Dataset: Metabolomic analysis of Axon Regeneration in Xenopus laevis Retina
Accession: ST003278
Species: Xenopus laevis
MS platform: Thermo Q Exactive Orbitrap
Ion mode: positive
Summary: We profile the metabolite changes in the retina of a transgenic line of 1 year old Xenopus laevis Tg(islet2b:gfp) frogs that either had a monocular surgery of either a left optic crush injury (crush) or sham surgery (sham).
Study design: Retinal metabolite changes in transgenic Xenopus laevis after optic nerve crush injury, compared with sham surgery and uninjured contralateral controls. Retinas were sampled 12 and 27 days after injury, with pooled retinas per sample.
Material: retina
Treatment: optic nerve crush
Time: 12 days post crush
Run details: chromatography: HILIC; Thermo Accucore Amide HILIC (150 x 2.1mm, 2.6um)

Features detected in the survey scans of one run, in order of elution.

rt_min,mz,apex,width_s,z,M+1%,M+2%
0.22,366.292,1.7e5,4,1,26,38
0.22,132.003,1.7e5,4,-,-,-
0.22,258.279,1.7e5,4,-,-,-
0.22,708.488,1.7e5,4,1,44,-
0.22,239.149,1.7e5,4,-,-,-
0.22,405.053,1.6e5,4,-,-,-
0.22,173.078,1.6e5,4,-,-,-
0.22,553.313,1.6e5,4,1,42,-
0.22,533.387,1.6e5,4,1,11,-
0.22,296.294,1.6e5,4,-,-,-
0.22,368.424,1.6e5,6,1,30,-
0.22,587.274,1.6e5,4,1,39,36
0.22,338.260,1.5e5,4,1,22,28
0.22,188.164,1.5e5,4,-,-,-
0.22,129.139,1.5e5,4,-,-,-
0.22,326.253,1.5e5,4,-,-,-
0.22,97.076,1.5e5,4,-,-,-
0.22,537.339,1.4e5,4,1,28,-
0.22,527.274,1.4e5,4,1,31,34
0.22,121.975,1.4e5,5,-,-,-
0.22,141.139,1.4e5,4,-,-,-
0.22,449.287,1.4e5,4,-,-,-
0.22,233.078,1.4e5,4,-,-,-
0.22,557.179,1.4e5,7,1,56,-
0.22,347.130,1.4e5,4,-,-,-
0.22,155.154,1.3e5,4,-,-,-
0.22,217.078,1.3e5,6,-,-,-
0.22,277.105,1.3e5,4,-,-,-
0.22,641.365,1.3e5,4,1,40,-
0.22,483.248,1.3e5,4,-,-,-
0.22,400.305,1.3e5,4,-,-,-
0.22,543.248,1.3e5,4,-,-,-
0.22,174.185,1.2e5,4,-,-,-
0.22,86.096,1.2e5,4,-,-,-
0.22,675.326,1.2e5,4,-,-,-
0.22,136.112,1.2e5,5,-,-,-
0.22,91.055,1.2e5,4,-,-,-
0.22,506.323,1.2e5,5,1,43,-
0.22,699.426,1.2e5,4,-,-,-
0.22,270.315,1.2e5,4,-,-,-
0.22,685.391,1.2e5,4,-,-,-
0.22,374.341,1.2e5,4,-,-,-
0.22,146.019,1.1e5,6,-,-,-
0.22,174.149,1.1e5,4,-,-,-
0.22,511.085,1.1e5,4,1,33,-
0.22,202.180,1.1e5,5,-,-,-
0.22,255.156,1.1e5,6,-,-,-
0.22,497.235,1.1e5,4,-,-,-
0.22,462.297,1.1e5,5,1,39,38
0.22,330.315,1.1e5,4,-,-,-
0.22,291.216,1.1e5,8,-,-,-
0.22,428.336,1.1e5,6,-,-,-
0.22,719.353,1.1e5,4,1,42,-
0.22,786.475,1.1e5,5,1,37,-
0.22,509.287,1.1e5,5,-,-,-
0.22,481.261,1.0e5,4,-,-,-
0.22,571.300,1.0e5,4,-,-,-
0.22,581.365,1.0e5,4,-,-,-
0.22,312.362,1.0e5,5,-,-,-
0.22,322.295,1.0e5,7,-,-,-
0.22,158.154,1.0e5,6,-,-,-
0.22,354.284,9.9e4,4,-,-,-
0.22,111.092,9.8e4,6,-,-,-
0.22,434.266,9.7e4,7,-,-,-
0.22,193.181,9.6e4,4,-,-,-
0.22,625.391,9.5e4,4,-,-,-
0.22,615.326,9.5e4,4,-,-,-
0.22,271.151,9.3e4,5,-,-,-
0.22,254.284,8.9e4,4,-,-,-
0.22,302.284,8.9e4,4,-,-,-
0.22,278.067,8.8e4,4,-,-,-
0.22,172.133,8.8e4,6,-,-,-
0.22,479.095,8.7e4,4,-,-,-
0.22,433.283,8.5e4,6,-,-,-
0.22,564.358,8.4e4,5,-,-,-
0.22,590.425,8.4e4,4,-,-,-
0.22,172.169,8.4e4,6,-,-,-
0.22,391.193,8.3e4,4,-,-,-
0.22,280.300,8.3e4,7,-,-,-
0.22,285.290,8.3e4,6,-,-,-
0.22,659.352,8.1e4,4,-,-,-
0.22,122.097,8.1e4,5,-,-,-
0.22,340.320,8.0e4,4,-,-,-
0.22,368.352,7.9e4,5,-,-,-
0.22,228.232,7.8e4,4,-,-,-
0.22,172.980,7.8e4,9,-,-,-
0.22,752.514,7.8e4,5,-,-,-
0.22,295.088,7.7e4,7,-,-,-
0.22,364.341,7.6e4,7,-,-,-
0.22,148.097,7.6e4,9,-,-,-
0.22,541.261,7.5e4,6,-,-,-
0.22,763.379,7.5e4,8,-,-,-
0.22,71.082,7.4e4,5,-,-,-
0.22,94.066,7.4e4,7,-,-,-
0.22,602.236,7.4e4,10,-,-,-
0.22,120.081,7.3e4,6,-,-,-
0.22,144.138,7.3e4,4,-,-,-
0.22,240.967,7.2e4,5,-,-,-
0.22,122.073,7.2e4,5,-,-,-
0.22,334.287,7.2e4,5,-,-,-
0.22,106.065,7.1e4,6,-,-,-
0.24,79.990,2.3e5,6,-,-,-
0.24,106.086,8.9e4,7,-,-,-
0.29,82.053,3.1e5,9,-,-,-
0.36,100.112,1.9e5,6,-,-,-
0.36,74.096,1.2e5,5,-,-,-
0.41,82.053,6.4e5,9,-,-,-
0.45,251.185,6.8e5,10,1,10,-
0.45,239.149,3.3e5,8,-,-,-
0.45,90.977,1.7e5,8,-,-,-
0.45,309.227,1.5e5,6,-,-,-
0.45,301.075,1.3e5,15,-,-,-
0.45,283.175,9.7e4,10,-,-,-
0.45,233.174,8.8e4,9,-,-,-
0.48,104.993,1.4e5,8,-,-,-
0.48,202.180,1.2e5,12,-,-,-
0.48,416.284,9.0e4,19,-,-,-
0.50,130.159,3.5e5,10,-,-,-
0.50,115.123,3.3e5,9,-,-,-
0.50,284.322,1.8e5,12,-,-,-
0.50,516.389,1.4e5,13,-,-,-
0.50,284.337,1.1e5,15,-,-,-
0.50,174.185,1.0e5,10,-,-,-
0.50,199.001,7.5e4,13,-,-,-
0.50,91.054,7.4e4,10,-,-,-
0.50,564.889,7.4e4,9,-,-,-
0.52,125.107,1.0e6,10,-,-,-
0.52,284.206,5.9e5,12,1,17,-
0.52,195.123,5.1e5,9,-,-,-
0.52,228.268,4.6e5,12,-,-,-
0.52,182.190,3.9e5,12,-,-,-
0.52,104.110,3.7e5,8,-,-,-
0.52,114.128,3.6e5,10,-,-,-
0.52,139.123,3.6e5,10,-,-,-
0.52,277.077,2.9e5,10,-,-,-
0.52,97.076,2.5e5,8,-,-,-
0.52,127.123,2.4e5,10,-,-,-
0.52,291.216,2.2e5,4,-,-,-
0.52,256.263,2.1e5,10,1,16,-
0.52,111.092,1.9e5,9,-,-,-
0.52,557.179,1.2e5,10,-,-,-
0.52,108.058,9.8e4,7,-,-,-
0.53,372.258,1.9e5,17,-,-,-
0.53,100.087,1.3e5,9,-,-,-
0.53,338.166,7.3e4,9,-,-,-
0.55,476.306,3.8e5,12,1,27,-
0.55,215.125,2.3e5,12,-,-,-
0.55,322.135,2.1e5,8,-,-,-
0.55,506.323,1.9e5,10,1,45,-
0.55,462.297,1.8e5,10,1,38,-
0.55,564.358,1.2e5,9,-,-,-
0.55,297.246,7.8e4,9,-,-,-
0.57,277.114,9.9e5,10,1,14,-
0.57,282.315,9.8e5,10,1,17,27
0.57,217.104,9.8e5,10,1,7,-
0.57,331.208,9.1e5,4,-,-,-
0.57,325.154,9.0e5,8,1,15,-
0.57,388.253,8.9e5,10,1,14,-
0.57,132.102,8.6e5,10,-,-,-
0.57,261.131,8.5e5,10,1,12,-
0.57,532.384,8.0e5,10,1,24,-
0.57,256.175,7.7e5,10,1,13,-
0.57,69.045,7.5e5,8,-,-,-
0.57,118.123,7.0e5,12,-,-,-
0.57,566.344,6.9e5,10,1,30,37
0.57,349.183,6.6e5,6,1,13,-
0.57,610.371,6.6e5,10,1,41,34
0.57,233.201,6.6e5,10,1,18,-
0.57,167.154,6.6e5,12,-,-,-
0.57,576.410,6.4e5,10,1,31,-
0.57,203.175,6.0e5,4,-,-,-
0.57,308.243,6.0e5,8,1,14,-
0.57,522.318,5.8e5,10,1,28,29
0.57,432.280,5.6e5,12,1,27,-
0.57,620.436,5.5e5,10,1,37,-
0.57,346.310,5.5e5,10,1,25,-
0.57,654.397,5.5e5,10,1,33,25
0.57,488.357,5.4e5,10,1,32,-
0.57,328.232,4.5e5,12,1,15,-
0.57,196.206,4.4e5,12,-,-,-
0.57,698.423,4.2e5,10,1,28,27
0.57,444.331,4.1e5,10,1,22,-
0.57,337.146,4.1e5,12,1,21,-
0.57,279.084,4.1e5,10,1,24,-
0.57,365.157,4.0e5,9,1,23,-
0.57,326.378,4.0e5,10,1,21,-
0.57,313.198,3.9e5,10,-,-,-
0.57,409.183,3.9e5,4,-,-,-
0.57,160.133,3.8e5,9,-,-,-
0.57,664.462,3.6e5,10,1,54,-
0.57,478.292,3.6e5,10,1,26,-
0.57,155.144,3.5e5,10,-,-,-
0.57,393.209,3.5e5,10,1,20,-
0.57,553.313,3.5e5,4,-,-,-
0.57,318.279,3.5e5,10,1,23,-
0.57,587.274,3.4e5,5,1,33,-
0.57,493.313,3.4e5,10,1,35,-
0.57,371.092,3.4e5,10,1,25,-
0.57,119.118,3.3e5,12,-,-,-
0.57,342.336,3.2e5,9,-,-,-
